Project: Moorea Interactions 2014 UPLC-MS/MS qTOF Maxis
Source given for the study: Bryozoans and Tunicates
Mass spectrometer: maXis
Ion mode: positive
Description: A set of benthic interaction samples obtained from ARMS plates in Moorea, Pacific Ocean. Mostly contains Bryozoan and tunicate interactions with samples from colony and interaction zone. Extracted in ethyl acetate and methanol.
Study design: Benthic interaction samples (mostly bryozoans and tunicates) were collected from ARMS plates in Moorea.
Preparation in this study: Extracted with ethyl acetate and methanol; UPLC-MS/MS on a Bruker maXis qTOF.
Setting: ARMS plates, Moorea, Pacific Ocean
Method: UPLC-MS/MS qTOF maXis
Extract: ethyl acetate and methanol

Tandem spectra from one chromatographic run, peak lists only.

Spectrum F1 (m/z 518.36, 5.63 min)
m=514.54 h=185
m=438.53 h=871
m=421.57 h=146
m=420.57 h=203
m=378.49 h=152
m=371.86 h=152
m=202.80 h=158
m=202.69 h=152
m=187.74 h=152
m=186.81 h=158
m=183.78 h=999
m=142.70 h=257
m=141.82 h=191
m=98.82 h=173

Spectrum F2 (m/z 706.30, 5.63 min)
m=585.33 h=120
m=498.17 h=97
m=436.49 h=361
m=372.63 h=466
m=371.62 h=329
m=371.44 h=97
m=370.62 h=999
m=360.64 h=148
m=359.64 h=110
m=358.64 h=142
m=356.62 h=411
m=338.65 h=99
m=337.72 h=123
m=228.76 h=114

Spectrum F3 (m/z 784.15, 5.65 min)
m=741.04 h=82
m=704.09 h=74
m=641.20 h=79
m=452.44 h=98
m=438.50 h=95
m=437.49 h=430
m=436.48 h=999
m=371.61 h=75
m=369.72 h=130
m=368.72 h=116
m=367.72 h=174
m=347.68 h=103
m=240.80 h=81
m=146.88 h=82

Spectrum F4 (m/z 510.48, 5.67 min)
m=510.46 h=493
m=508.44 h=638
m=474.52 h=465
m=396.72 h=409
m=393.73 h=375
m=372.57 h=389
m=280.66 h=389
m=263.04 h=402
m=254.80 h=673
m=226.80 h=361
m=226.77 h=381
m=155.83 h=368
m=133.89 h=402
m=122.92 h=999

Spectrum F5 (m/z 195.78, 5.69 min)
m=184.75 h=554
m=182.74 h=604
m=166.80 h=999
m=156.71 h=487
m=149.83 h=445
m=138.74 h=672
m=133.86 h=428
m=123.88 h=445
m=117.49 h=411
m=115.82 h=504
m=94.89 h=789
m=84.89 h=604
m=69.28 h=445
m=59.86 h=453

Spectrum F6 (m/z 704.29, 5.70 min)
m=495.70 h=48
m=440.50 h=51
m=436.48 h=61
m=373.63 h=49
m=372.63 h=312
m=371.62 h=292
m=370.62 h=999
m=357.63 h=135
m=356.63 h=250
m=338.65 h=56
m=328.14 h=49
m=308.00 h=50
m=283.79 h=46
m=122.25 h=53

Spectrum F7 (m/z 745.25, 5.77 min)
m=633.84 h=186
m=580.30 h=195
m=437.48 h=199
m=436.54 h=199
m=436.48 h=999
m=400.50 h=207
m=386.01 h=207
m=370.61 h=190
m=368.72 h=182
m=367.70 h=199
m=340.65 h=178
m=219.86 h=203
m=183.79 h=224
m=138.81 h=233

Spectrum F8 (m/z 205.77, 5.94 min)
m=174.74 h=360
m=174.70 h=999
m=173.82 h=440
m=170.76 h=462
m=170.68 h=352
m=167.89 h=382
m=160.76 h=404
m=129.82 h=352
m=117.89 h=352
m=112.91 h=345
m=111.93 h=367
m=101.88 h=426
m=77.23 h=352
m=47.74 h=397

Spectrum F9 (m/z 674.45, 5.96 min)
m=520.67 h=487
m=519.66 h=999
m=509.25 h=216
m=501.68 h=275
m=492.49 h=237
m=492.11 h=258
m=437.47 h=220
m=404.54 h=212
m=400.60 h=250
m=386.54 h=203
m=378.72 h=216
m=263.84 h=419
m=241.70 h=220
m=238.78 h=237

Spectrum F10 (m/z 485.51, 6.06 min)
m=370.63 h=571
m=338.64 h=857
m=266.19 h=582
m=250.67 h=604
m=232.94 h=604
m=206.80 h=571
m=183.78 h=769
m=181.76 h=999
m=176.83 h=626
m=159.81 h=560
m=147.77 h=648
m=128.86 h=571
m=104.94 h=824
m=103.94 h=648

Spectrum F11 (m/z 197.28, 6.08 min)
m=185.79 h=267
m=171.71 h=289
m=169.01 h=276
m=164.82 h=556
m=158.72 h=374
m=156.71 h=999
m=155.83 h=379
m=146.84 h=276
m=139.78 h=250
m=138.72 h=370
m=128.86 h=435
m=116.79 h=624
m=106.82 h=340
m=77.57 h=263

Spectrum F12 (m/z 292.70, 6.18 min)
m=292.70 h=541
m=249.78 h=793
m=248.78 h=980
m=200.85 h=513
m=195.24 h=532
m=183.77 h=644
m=157.28 h=793
m=148.29 h=831
m=138.31 h=999
m=137.80 h=522
m=136.70 h=868
m=133.89 h=569
m=124.80 h=831
m=60.09 h=513

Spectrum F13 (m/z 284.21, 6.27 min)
m=283.84 h=601
m=269.49 h=426
m=267.87 h=999
m=254.00 h=527
m=245.79 h=500
m=238.70 h=518
m=224.52 h=555
m=218.73 h=426
m=193.32 h=462
m=174.67 h=527
m=152.81 h=490
m=136.71 h=657
m=112.88 h=416
m=104.90 h=546

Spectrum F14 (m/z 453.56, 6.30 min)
m=430.51 h=363
m=404.50 h=376
m=396.68 h=349
m=395.67 h=999
m=369.54 h=438
m=312.76 h=862
m=297.79 h=370
m=280.79 h=459
m=263.86 h=404
m=149.88 h=342
m=136.70 h=376
m=129.81 h=376
m=115.88 h=698
m=52.61 h=363

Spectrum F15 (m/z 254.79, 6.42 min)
m=234.56 h=620
m=221.57 h=435
m=216.58 h=491
m=183.81 h=362
m=183.78 h=999
m=158.14 h=411
m=154.75 h=379
m=154.69 h=354
m=147.80 h=427
m=138.75 h=419
m=116.88 h=362
m=104.90 h=379
m=99.82 h=427
m=72.74 h=443

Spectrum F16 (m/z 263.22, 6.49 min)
m=242.59 h=553
m=234.64 h=584
m=228.60 h=446
m=220.80 h=425
m=183.77 h=776
m=181.61 h=436
m=174.66 h=446
m=154.69 h=478
m=136.71 h=999
m=129.79 h=414
m=118.70 h=468
m=103.94 h=553
m=101.79 h=478
m=86.57 h=478

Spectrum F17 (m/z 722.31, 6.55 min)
m=722.34 h=25
m=489.47 h=24
m=375.63 h=44
m=374.63 h=26
m=373.63 h=204
m=372.63 h=999
m=371.76 h=23
m=370.62 h=23
m=341.66 h=33
m=340.66 h=139
m=338.65 h=32
m=312.70 h=73
m=278.64 h=25
m=263.24 h=23

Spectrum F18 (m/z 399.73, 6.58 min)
m=399.73 h=757
m=339.81 h=514
m=338.79 h=370
m=337.79 h=999
m=335.53 h=180
m=321.88 h=177
m=262.48 h=170
m=177.70 h=170
m=149.87 h=246
m=146.78 h=170
m=118.89 h=321
m=101.87 h=167
m=90.90 h=167
m=88.94 h=160

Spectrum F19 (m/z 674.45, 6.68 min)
m=535.64 h=106
m=533.64 h=99
m=521.66 h=152
m=520.66 h=270
m=519.67 h=999
m=517.65 h=94
m=502.68 h=198
m=501.69 h=387
m=430.55 h=103
m=420.89 h=84
m=340.66 h=218
m=263.84 h=112
m=106.12 h=111
m=90.91 h=83

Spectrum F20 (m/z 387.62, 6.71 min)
m=384.67 h=387
m=321.92 h=451
m=319.37 h=335
m=309.77 h=329
m=274.72 h=374
m=255.85 h=999
m=244.75 h=322
m=216.52 h=303
m=175.82 h=644
m=150.87 h=342
m=105.90 h=303
m=86.76 h=374
m=69.21 h=348
m=54.46 h=297

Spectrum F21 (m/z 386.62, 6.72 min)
m=384.67 h=999
m=352.30 h=449
m=318.38 h=483
m=300.41 h=415
m=223.22 h=449
m=221.68 h=381
m=213.66 h=440
m=200.77 h=483
m=165.56 h=517
m=161.15 h=390
m=152.81 h=423
m=148.86 h=423
m=136.71 h=423
m=120.87 h=500

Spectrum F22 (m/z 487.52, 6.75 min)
m=484.55 h=276
m=444.55 h=999
m=415.24 h=189
m=382.54 h=203
m=364.55 h=248
m=361.50 h=220
m=358.69 h=168
m=353.53 h=168
m=302.66 h=175
m=300.42 h=196
m=239.63 h=203
m=188.82 h=182
m=176.71 h=203
m=160.83 h=171

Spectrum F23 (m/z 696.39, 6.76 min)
m=692.24 h=465
m=639.44 h=999
m=555.61 h=603
m=543.63 h=474
m=541.61 h=947
m=537.62 h=560
m=536.33 h=456
m=374.62 h=534
m=362.63 h=474
m=340.66 h=784
m=318.70 h=758
m=278.71 h=456
m=183.77 h=672
m=177.69 h=474

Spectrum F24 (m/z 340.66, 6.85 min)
m=285.85 h=999
m=263.83 h=539
m=239.84 h=551
m=229.88 h=632
m=196.68 h=586
m=171.77 h=620
m=170.70 h=517
m=165.89 h=597
m=162.82 h=574
m=155.79 h=574
m=153.87 h=494
m=138.86 h=562
m=136.71 h=574
m=122.84 h=666

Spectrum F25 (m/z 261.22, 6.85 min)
m=259.69 h=339
m=236.56 h=347
m=235.64 h=330
m=220.57 h=356
m=218.58 h=339
m=205.51 h=457
m=190.65 h=364
m=167.75 h=364
m=136.71 h=999
m=131.75 h=482
m=130.78 h=330
m=124.79 h=347
m=100.39 h=390
m=52.69 h=398

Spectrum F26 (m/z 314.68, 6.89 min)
m=276.45 h=532
m=274.64 h=554
m=219.18 h=478
m=211.62 h=467
m=196.81 h=510
m=185.34 h=597
m=179.64 h=467
m=178.77 h=554
m=169.82 h=565
m=154.69 h=619
m=151.26 h=684
m=136.71 h=869
m=132.89 h=999
m=130.79 h=640

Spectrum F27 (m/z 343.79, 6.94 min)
m=343.82 h=163
m=341.86 h=185
m=341.82 h=999
m=341.31 h=151
m=310.75 h=154
m=254.80 h=157
m=229.88 h=339
m=222.78 h=148
m=211.89 h=157
m=173.91 h=225
m=170.75 h=160
m=110.53 h=160
m=95.11 h=160
m=91.91 h=145

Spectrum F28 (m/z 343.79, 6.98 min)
m=341.82 h=999
m=340.71 h=466
m=326.65 h=428
m=289.92 h=523
m=285.85 h=780
m=239.66 h=523
m=230.88 h=457
m=228.50 h=495
m=213.82 h=523
m=180.67 h=447
m=173.90 h=466
m=162.68 h=476
m=133.85 h=533
m=103.94 h=438

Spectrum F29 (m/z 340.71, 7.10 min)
m=340.71 h=999
m=323.85 h=470
m=311.83 h=450
m=301.94 h=421
m=259.81 h=470
m=242.72 h=588
m=214.76 h=548
m=199.67 h=441
m=162.68 h=529
m=155.79 h=421
m=154.23 h=509
m=142.85 h=460
m=103.94 h=558
m=95.08 h=548

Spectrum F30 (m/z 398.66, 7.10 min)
m=398.66 h=999
m=377.67 h=237
m=350.26 h=219
m=232.58 h=214
m=220.76 h=210
m=192.57 h=214
m=184.71 h=233
m=176.68 h=224
m=160.87 h=233
m=154.69 h=219
m=139.31 h=219
m=136.71 h=529
m=101.38 h=246
m=70.40 h=274
